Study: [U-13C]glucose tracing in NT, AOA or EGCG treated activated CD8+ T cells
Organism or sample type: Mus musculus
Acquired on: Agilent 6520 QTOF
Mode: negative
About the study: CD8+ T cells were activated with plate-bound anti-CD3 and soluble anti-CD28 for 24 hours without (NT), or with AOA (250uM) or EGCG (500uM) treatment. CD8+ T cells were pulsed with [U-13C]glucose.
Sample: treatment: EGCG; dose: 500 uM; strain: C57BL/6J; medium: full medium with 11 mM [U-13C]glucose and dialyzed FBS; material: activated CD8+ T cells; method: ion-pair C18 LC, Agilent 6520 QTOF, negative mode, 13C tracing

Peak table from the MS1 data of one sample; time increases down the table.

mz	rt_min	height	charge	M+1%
138.030	1.66	1.2e3	-	-
630.965	1.66	3.1e3	1	17
405.008	1.66	2.6e3	1	19
694.960	1.66	2.1e3	-	-
441.000	1.66	2.0e3	-	-
365.008	1.66	1.4e3	-	-
205.007	1.66	1.1e3	-	-
580.970	1.67	3.7e3	-	-
119.035	1.67	2.2e3	-	-
114.990	1.67	1.5e3	-	-
357.001	1.67	2.9e3	1	16
451.006	1.67	1.7e3	-	-
233.002	1.67	1.4e3	-	-
491.000	1.67	1.3e3	-	-
530.976	1.67	3.3e3	-	-
409.000	1.67	2.9e3	1	14
268.998	1.67	2.8e3	-	-
305.008	1.67	2.6e3	-	-
220.993	1.67	1.9e3	-	-
403.008	1.67	1.8e3	-	-
469.011	1.67	1.8e3	-	-
427.010	1.67	1.6e3	-	-
509.010	1.67	1.4e3	-	-
459.012	1.67	1.2e3	-	-
515.014	1.67	1.2e3	-	-
503.008	1.67	1.1e3	-	-
262.995	1.68	4.3e3	-	-
391.002	1.68	4.3e3	-	-
307.001	1.68	3.6e3	-	-
405.011	1.68	3.2e3	1	15
423.005	1.68	3.0e3	-	-
387.013	1.68	2.8e3	-	-
324.999	1.68	2.8e3	-	-
437.011	1.68	2.6e3	-	-
419.011	1.68	2.3e3	-	-
385.009	1.68	2.2e3	-	-
401.009	1.68	2.1e3	-	-
283.000	1.68	1.9e3	-	-
451.011	1.68	1.9e3	-	-
312.998	1.68	1.9e3	-	-
